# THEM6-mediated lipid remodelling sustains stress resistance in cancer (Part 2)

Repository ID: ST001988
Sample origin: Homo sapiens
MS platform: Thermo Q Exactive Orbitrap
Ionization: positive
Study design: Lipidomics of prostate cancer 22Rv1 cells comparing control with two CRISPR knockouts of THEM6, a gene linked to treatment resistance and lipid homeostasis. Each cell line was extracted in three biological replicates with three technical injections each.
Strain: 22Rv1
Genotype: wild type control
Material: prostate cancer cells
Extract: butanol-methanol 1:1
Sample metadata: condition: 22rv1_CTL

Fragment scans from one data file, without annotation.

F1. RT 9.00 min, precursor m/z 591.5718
<Mz>57.0620 57.0703 71.0858 85.1012 287.1306 309.0090 323.9150 331.4018 431.1007 591.5726</Mz>
<intensity>46.66 86.82 100.00 58.89 44.24 49.07 57.91 49.54 53.32 91.06</intensity>

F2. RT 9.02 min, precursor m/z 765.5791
<Mz>102.1278 103.1310 120.9664 164.0084 603.5359 625.5161</Mz>
<intensity>100.00 13.11 7.35 17.97 8.31 10.96</intensity>

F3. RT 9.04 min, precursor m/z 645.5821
<Mz>64.0895 89.0598 95.0856 97.9693 133.0856 159.8170 178.2095 540.5343 541.4795 645.5874</Mz>
<intensity>11.09 26.59 17.72 14.03 24.52 12.46 13.49 21.30 14.56 100.00</intensity>

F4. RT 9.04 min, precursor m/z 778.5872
<Mz>116.1435 184.0734 186.0780</Mz>
<intensity>100.00 9.38 4.84</intensity>

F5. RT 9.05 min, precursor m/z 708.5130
<Mz>185.2379 217.1660 459.7067 495.2657 551.3290 607.3908 663.4554</Mz>
<intensity>4.26 4.57 4.63 52.78 86.82 100.00 56.74</intensity>

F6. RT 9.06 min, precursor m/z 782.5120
<Mz>118.1227 138.0289 171.8363 179.9821 184.0734 245.9374 249.8749 483.2310 542.1490 641.5522 723.4842 738.0167 739.4667</Mz>
<intensity>12.19 9.13 8.29 65.33 100.00 9.75 8.36 10.26 9.16 65.04 13.33 10.33 9.50</intensity>

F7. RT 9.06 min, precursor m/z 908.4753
<Mz>243.1758 788.5184 836.7075</Mz>
<intensity>4.20 100.00 4.80</intensity>

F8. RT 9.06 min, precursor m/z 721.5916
<Mz>59.0607 184.0734 185.0769 186.0775</Mz>
<intensity>100.00 61.67 15.03 5.11</intensity>

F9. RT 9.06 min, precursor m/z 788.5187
<Mz>184.0734 185.0769 186.0779</Mz>
<intensity>100.00 20.47 6.82</intensity>

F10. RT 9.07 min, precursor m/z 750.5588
<Mz>88.1122 184.0734</Mz>
<intensity>100.00 7.78</intensity>

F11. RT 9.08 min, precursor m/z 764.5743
<Mz>102.1278</Mz>
<intensity>100.00</intensity>

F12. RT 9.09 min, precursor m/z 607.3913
<Mz>108.8541 272.2002 322.0770 322.8251 439.2031 495.2675 514.6554 519.8768 551.3265</Mz>
<intensity>11.50 12.93 12.30 11.67 19.56 100.00 12.63 14.07 57.28</intensity>

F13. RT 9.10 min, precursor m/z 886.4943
<Mz>737.8165 788.5154 789.5264</Mz>
<intensity>4.41 100.00 5.38</intensity>

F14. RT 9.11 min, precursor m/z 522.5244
<Mz>91.3677 184.0734 522.5223</Mz>
<intensity>4.47 100.00 24.27</intensity>

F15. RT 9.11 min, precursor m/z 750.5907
<Mz>88.1122 184.0734</Mz>
<intensity>100.00 7.62</intensity>

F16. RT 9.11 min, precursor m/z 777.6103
<Mz>116.1436 119.0855 184.0733 185.0768 186.0774 385.2730 386.2768</Mz>
<intensity>37.35 4.59 100.00 34.50 25.39 18.37 15.27</intensity>

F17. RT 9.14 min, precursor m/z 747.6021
<Mz>184.0734 185.0769 186.0777 606.5424</Mz>
<intensity>100.00 19.63 13.43 5.48</intensity>

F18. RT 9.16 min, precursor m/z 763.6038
<Mz>102.1277 184.0733 185.0769</Mz>
<intensity>5.58 100.00 13.66</intensity>

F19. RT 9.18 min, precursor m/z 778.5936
<Mz>116.1434 184.0735 186.0789 386.2773 389.3053</Mz>
<intensity>100.00 14.94 4.10 4.19 19.46</intensity>

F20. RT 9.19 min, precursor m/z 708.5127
<Mz>87.9155 214.1230 296.0536 495.2668 551.3281 607.3917 626.2356 663.4528</Mz>
<intensity>8.92 9.89 9.72 76.27 89.40 100.00 10.25 60.06</intensity>

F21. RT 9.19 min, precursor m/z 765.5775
<Mz>102.1278 103.1310 164.0088 184.0730 185.0768 186.0783</Mz>
<intensity>100.00 10.83 4.05 38.33 15.17 4.53</intensity>

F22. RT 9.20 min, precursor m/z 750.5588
<Mz>88.1121 184.0733</Mz>
<intensity>100.00 4.03</intensity>

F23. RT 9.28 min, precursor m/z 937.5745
<Mz>183.2193 184.0842 200.0004 286.9890 297.8785 310.8844 552.2523 744.4320 937.5661</Mz>
<intensity>11.13 9.56 10.53 100.00 10.53 10.45 11.91 11.69 66.94</intensity>

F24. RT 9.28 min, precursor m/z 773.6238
<Mz>184.0734 185.0769</Mz>
<intensity>100.00 10.83</intensity>

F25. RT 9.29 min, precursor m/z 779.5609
<Mz>66.9868 85.0837 116.1437 117.1469 497.3104 523.3291 601.9261 639.9233 776.0908 779.5639</Mz>
<intensity>3.09 3.01 39.50 4.14 11.19 9.83 3.50 3.20 3.59 100.00</intensity>

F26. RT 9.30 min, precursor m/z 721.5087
<Mz>59.0607 184.0734 185.0770</Mz>
<intensity>8.62 100.00 12.33</intensity>

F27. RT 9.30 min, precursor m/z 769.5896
<Mz>86.0964 184.0733 221.0501 242.1470 564.5432 629.5491 639.3568 710.5109 769.5890</Mz>
<intensity>7.78 100.00 5.14 4.88 8.33 24.07 6.40 43.51 11.83</intensity>

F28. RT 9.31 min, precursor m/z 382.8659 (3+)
<Mz>142.9477 164.9300 244.8964 262.9068 266.8781 284.8888 346.8446 364.8543</Mz>
<intensity>7.28 70.07 6.87 20.36 48.02 100.00 4.14 4.37</intensity>

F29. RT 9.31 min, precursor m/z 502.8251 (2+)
<Mz>88.1122 164.9300 266.8778 284.8884 306.8705 368.8252 386.8377 404.8477 777.3019 909.0882</Mz>
<intensity>59.72 23.00 19.34 58.20 14.05 18.52 100.00 60.64 4.17 4.61</intensity>

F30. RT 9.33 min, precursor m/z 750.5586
<Mz>88.1122 184.0733 185.0768</Mz>
<intensity>100.00 11.22 4.33</intensity>

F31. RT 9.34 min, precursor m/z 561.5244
<Mz>50.9199 69.0333 69.0700 71.0857 81.0699 93.0697 95.0854 97.0646 109.1013 123.1168 135.1166 174.2191 279.2666 465.5668</Mz>
<intensity>47.58 65.04 82.23 58.15 67.43 91.41 86.08 94.68 75.49 64.21 100.00 58.94 95.95 68.02</intensity>

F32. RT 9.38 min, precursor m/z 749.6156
<Mz>88.1122 184.0734 185.0768 186.0779</Mz>
<intensity>23.82 100.00 31.69 20.83</intensity>

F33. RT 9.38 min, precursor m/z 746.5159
<Mz>184.0733</Mz>
<intensity>100.00</intensity>

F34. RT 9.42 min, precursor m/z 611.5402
<Mz>69.0336 83.0016 171.8870 307.2997 347.1679 388.7550 414.3439</Mz>
<intensity>67.72 42.75 51.37 100.00 58.59 50.15 52.25</intensity>

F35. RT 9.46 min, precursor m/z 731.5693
<Mz>53.0405 59.9227 184.0736 218.7677 339.2885 340.2914 341.2958 342.3013 391.2785 392.2830 463.4576 591.5360</Mz>
<intensity>6.45 7.89 57.37 8.01 38.18 100.00 97.51 20.29 11.74 17.44 9.03 11.85</intensity>

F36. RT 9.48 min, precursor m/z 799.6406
<Mz>184.0734 185.0767</Mz>
<intensity>100.00 4.39</intensity>

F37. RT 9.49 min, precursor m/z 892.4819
<Mz>84.0421 89.0805 93.1265 107.0196 344.9225 409.7996 505.3887 653.7496 772.5204</Mz>
<intensity>7.93 8.66 8.70 7.60 8.89 9.89 9.45 10.08 100.00</intensity>

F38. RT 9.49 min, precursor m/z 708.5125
<Mz>81.1110 418.0276 485.1805 495.2647 551.3276 607.3855 663.4540</Mz>
<intensity>19.38 22.00 22.64 75.00 100.00 93.21 85.94</intensity>

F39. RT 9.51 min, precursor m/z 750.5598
<Mz>88.1121 120.9662 164.0086 707.4991</Mz>
<intensity>100.00 4.39 16.15 11.95</intensity>

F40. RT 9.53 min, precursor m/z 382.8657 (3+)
<Mz>142.9480 164.9301 244.8962 262.9069 266.8781 284.8887 346.8438 364.8552</Mz>
<intensity>10.04 65.92 6.94 15.58 47.51 100.00 4.83 4.98</intensity>

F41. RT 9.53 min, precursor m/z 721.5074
<Mz>59.0607 184.0732 185.0765 704.4525</Mz>
<intensity>92.97 100.00 17.83 4.85</intensity>

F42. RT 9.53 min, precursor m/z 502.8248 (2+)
<Mz>88.1121 164.9303 172.4987 181.4506 258.4815 266.8786 284.8885 306.8705 355.5318 368.8253 386.8373 404.8470 415.3362</Mz>
<intensity>62.99 27.54 4.46 4.12 4.32 9.25 55.18 5.68 4.29 22.08 100.00 71.88 4.35</intensity>

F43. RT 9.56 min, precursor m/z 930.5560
<Mz>86.0963 146.9819 204.0907 478.4898 605.5453 627.5298 751.5196 810.5990</Mz>
<intensity>15.27 46.19 8.93 9.83 15.15 73.14 52.93 100.00</intensity>

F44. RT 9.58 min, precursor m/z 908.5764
<Mz>86.0965 100.9045 106.0765 146.9819 217.2259 507.7064 627.5286 751.5189 791.8257 810.6062</Mz>
<intensity>11.92 10.00 10.55 58.30 9.77 11.02 59.18 43.38 11.76 100.00</intensity>

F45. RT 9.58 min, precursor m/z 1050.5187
<Mz>86.0965 90.1034 146.9816 234.7437 349.8708 374.1398 627.5287 654.5203 751.5217 772.4718 810.5983 811.6024</Mz>
<intensity>13.44 13.11 15.97 12.68 11.43 14.70 47.95 13.61 47.95 13.92 100.00 12.37</intensity>

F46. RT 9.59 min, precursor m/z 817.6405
<Mz>184.0733 185.0774 186.0776 633.5823</Mz>
<intensity>100.00 28.20 17.49 10.31</intensity>

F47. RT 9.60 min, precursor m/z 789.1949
<Mz>184.0733 185.0768</Mz>
<intensity>100.00 5.63</intensity>

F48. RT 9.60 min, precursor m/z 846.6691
<Mz>184.0733 661.5995 788.6107</Mz>
<intensity>100.00 8.78 9.39</intensity>

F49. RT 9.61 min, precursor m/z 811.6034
<Mz>184.0733</Mz>
<intensity>100.00</intensity>

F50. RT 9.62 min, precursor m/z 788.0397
<Mz>184.0733</Mz>
<intensity>100.00</intensity>

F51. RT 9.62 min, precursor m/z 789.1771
<Mz>184.0733 185.0768</Mz>
<intensity>100.00 4.61</intensity>

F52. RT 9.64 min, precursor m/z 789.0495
<Mz>184.0733</Mz>
<intensity>100.00</intensity>

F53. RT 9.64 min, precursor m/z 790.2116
<Mz>184.0733 185.0768</Mz>
<intensity>100.00 15.69</intensity>

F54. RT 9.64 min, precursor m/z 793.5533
<Mz>120.9661 164.0079 184.0732 185.0775 186.0781 187.0812 213.0215 272.7230 317.1369 630.5527 651.5275 652.5367 750.5067 793.5477</Mz>
<intensity>29.25 59.33 93.07 42.29 57.86 9.41 6.86 7.08 6.94 11.31 8.06 100.00 11.17 10.53</intensity>

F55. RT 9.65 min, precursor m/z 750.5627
<Mz>88.1121</Mz>
<intensity>100.00</intensity>

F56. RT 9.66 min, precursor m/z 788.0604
<Mz>184.0734</Mz>
<intensity>100.00</intensity>

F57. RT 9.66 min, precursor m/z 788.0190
<Mz>184.0734</Mz>
<intensity>100.00</intensity>

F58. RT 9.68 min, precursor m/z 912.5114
<Mz>90.0874 91.8840 375.6893 444.8570 814.5328 850.3923</Mz>
<intensity>5.59 5.30 6.66 6.06 100.00 6.97</intensity>

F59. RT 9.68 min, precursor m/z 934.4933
<Mz>64.9709 103.8795 108.8799 146.9822 177.1783 194.8412 225.8874 534.5813 814.5359 836.6139</Mz>
<intensity>6.49 7.12 6.81 6.81 8.08 7.59 7.51 7.32 100.00 10.00</intensity>

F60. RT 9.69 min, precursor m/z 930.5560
<Mz>84.0355 86.0962 105.0824 146.9816 219.2437 478.9264 627.5352 751.5240 810.5982</Mz>
<intensity>5.56 24.84 5.58 47.39 5.61 5.81 58.98 52.64 100.00</intensity>

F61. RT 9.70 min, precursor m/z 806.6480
<Mz>65.0946 217.1873 262.2521 626.5850 657.1017 756.8157</Mz>
<intensity>11.56 10.94 100.00 18.73 11.77 12.31</intensity>

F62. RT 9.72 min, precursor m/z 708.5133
<Mz>57.0434 193.9038 244.0767 343.2812 359.0916 551.3260 603.5119 607.3918 663.4478</Mz>
<intensity>15.94 21.48 23.75 18.97 20.08 100.00 21.47 98.14 43.85</intensity>

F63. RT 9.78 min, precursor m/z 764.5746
<Mz>102.1278 184.0734 264.2682</Mz>
<intensity>100.00 22.05 4.21</intensity>

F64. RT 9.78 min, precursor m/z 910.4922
<Mz>90.5015 110.2007 292.5779 790.5325</Mz>
<intensity>4.84 5.62 4.82 100.00</intensity>

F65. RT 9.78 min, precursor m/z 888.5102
<Mz>790.3949 790.5334</Mz>
<intensity>5.12 100.00</intensity>

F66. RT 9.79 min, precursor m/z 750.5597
<Mz>88.1121 184.0736</Mz>
<intensity>100.00 8.56</intensity>

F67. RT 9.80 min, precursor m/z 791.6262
<Mz>184.0733 185.0772 186.0775</Mz>
<intensity>100.00 29.86 19.18</intensity>

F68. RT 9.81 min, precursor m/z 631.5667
<Mz>58.8911 95.0857 97.1012 106.9072 125.8733 130.9357 135.1171 336.3030 339.7449 348.2214 452.2190 631.5617</Mz>
<intensity>13.10 20.79 14.22 14.37 16.27 18.81 15.60 15.80 15.82 18.96 19.74 100.00</intensity>

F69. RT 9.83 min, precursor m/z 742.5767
<Mz>94.0026 101.9455 102.9489 185.9818 252.2833 306.3644 339.2893 353.3046 404.2901 655.2183</Mz>
<intensity>9.27 11.07 10.77 9.91 12.24 10.95 100.00 43.19 16.54 13.79</intensity>

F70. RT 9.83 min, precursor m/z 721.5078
<Mz>59.0607 135.8604 184.0732 334.9076 432.3690 541.8904 580.5339 620.9363</Mz>
<intensity>100.00 5.49 60.74 6.51 6.64 6.69 8.43 6.70</intensity>

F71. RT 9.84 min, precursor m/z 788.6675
<Mz>184.0733</Mz>
<intensity>100.00</intensity>

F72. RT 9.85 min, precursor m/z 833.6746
<Mz>88.1121 207.7950 284.0688 333.7725 359.2948 517.9114 559.3890 605.5488</Mz>
<intensity>32.50 9.99 10.13 8.50 11.04 9.82 11.45 100.00</intensity>

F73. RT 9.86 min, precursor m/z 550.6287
<Mz>550.6289</Mz>
<intensity>100.00</intensity>

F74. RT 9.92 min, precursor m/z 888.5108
<Mz>76.0088 113.8927 391.4424 555.1156 790.5303</Mz>
<intensity>5.10 5.16 7.75 7.57 100.00</intensity>

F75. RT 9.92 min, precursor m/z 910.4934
<Mz>591.8038 643.0833 753.0473 790.5369</Mz>
<intensity>8.93 8.12 10.13 100.00</intensity>

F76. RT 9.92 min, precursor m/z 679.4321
<Mz>140.9795 203.9793 455.1799 511.2430 512.2474 567.3044 567.5889</Mz>
<intensity>4.03 4.98 4.85 100.00 5.83 6.99 4.47</intensity>

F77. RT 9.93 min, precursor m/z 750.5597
<Mz>88.1121</Mz>
<intensity>100.00</intensity>

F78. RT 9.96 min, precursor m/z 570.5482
<Mz>67.0544 68.9757 71.0858 81.0697 85.1010 88.1123 95.0855 109.1013 226.0459 272.2977 332.6714 382.0050 444.1514 570.5469</Mz>
<intensity>4.50 3.62 6.99 4.59 4.95 6.08 9.34 5.91 4.34 10.11 4.59 5.29 5.92 100.00</intensity>

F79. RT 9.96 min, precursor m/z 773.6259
<Mz>184.0734 185.0770 632.5692</Mz>
<intensity>100.00 5.48 31.96</intensity>

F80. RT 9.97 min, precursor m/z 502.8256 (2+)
<Mz>88.1121 164.9298 266.8772 284.8886 306.8701 368.8271 386.8369 404.8475</Mz>
<intensity>36.04 26.76 22.45 56.30 14.06 26.61 100.00 81.10</intensity>

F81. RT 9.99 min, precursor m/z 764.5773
<Mz>102.1277 184.0731</Mz>
<intensity>100.00 4.06</intensity>

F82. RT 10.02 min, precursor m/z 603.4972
<Mz>55.0675 199.2187 305.1205 305.6682 406.8104 418.7662 603.4966</Mz>
<intensity>4.03 5.22 4.22 4.27 9.13 4.56 100.00</intensity>

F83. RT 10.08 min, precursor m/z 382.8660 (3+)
<Mz>142.9483 164.9301 244.8975 262.9065 266.8783 284.8888 346.8441</Mz>
<intensity>9.39 70.95 6.00 16.46 44.97 100.00 4.12</intensity>

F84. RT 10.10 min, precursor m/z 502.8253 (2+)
<Mz>88.1120 164.9299 266.8784 284.8889 306.8714 368.8275 382.8642 386.8369 404.8479</Mz>
<intensity>36.30 30.93 19.58 66.11 9.93 27.34 4.19 100.00 81.35</intensity>

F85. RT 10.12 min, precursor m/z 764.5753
<Mz>102.1278 198.9296 223.2742 637.0312</Mz>
<intensity>100.00 4.12 5.09 4.98</intensity>

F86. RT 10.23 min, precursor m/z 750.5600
<Mz>88.1121 184.0732 185.0772</Mz>
<intensity>100.00 26.88 6.07</intensity>

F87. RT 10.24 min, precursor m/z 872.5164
<Mz>774.5366</Mz>
<intensity>100.00</intensity>

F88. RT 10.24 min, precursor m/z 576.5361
<Mz>57.2311 91.3749 91.8856 94.2163 95.5081 116.6355 166.3332 323.0291 342.5831 374.8807</Mz>
<intensity>24.88 100.00 24.55 22.78 22.19 27.00 37.79 26.34 27.08 27.56</intensity>

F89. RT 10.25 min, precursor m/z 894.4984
<Mz>151.0368 153.9448 166.9078 184.0735 221.1345 343.8554 512.1387 548.6738 606.4653 774.5373</Mz>
<intensity>4.79 4.97 4.90 5.32 5.37 5.12 6.71 4.67 5.88 100.00</intensity>

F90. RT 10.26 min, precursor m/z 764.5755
<Mz>60.0809 102.1278 120.9075 281.7115 352.7497</Mz>
<intensity>4.33 100.00 4.18 4.93 4.25</intensity>

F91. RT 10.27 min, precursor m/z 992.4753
<Mz>626.2224 746.1200 774.5427 775.5427 820.6127 894.4877</Mz>
<intensity>5.96 6.52 100.00 6.36 6.05 23.51</intensity>
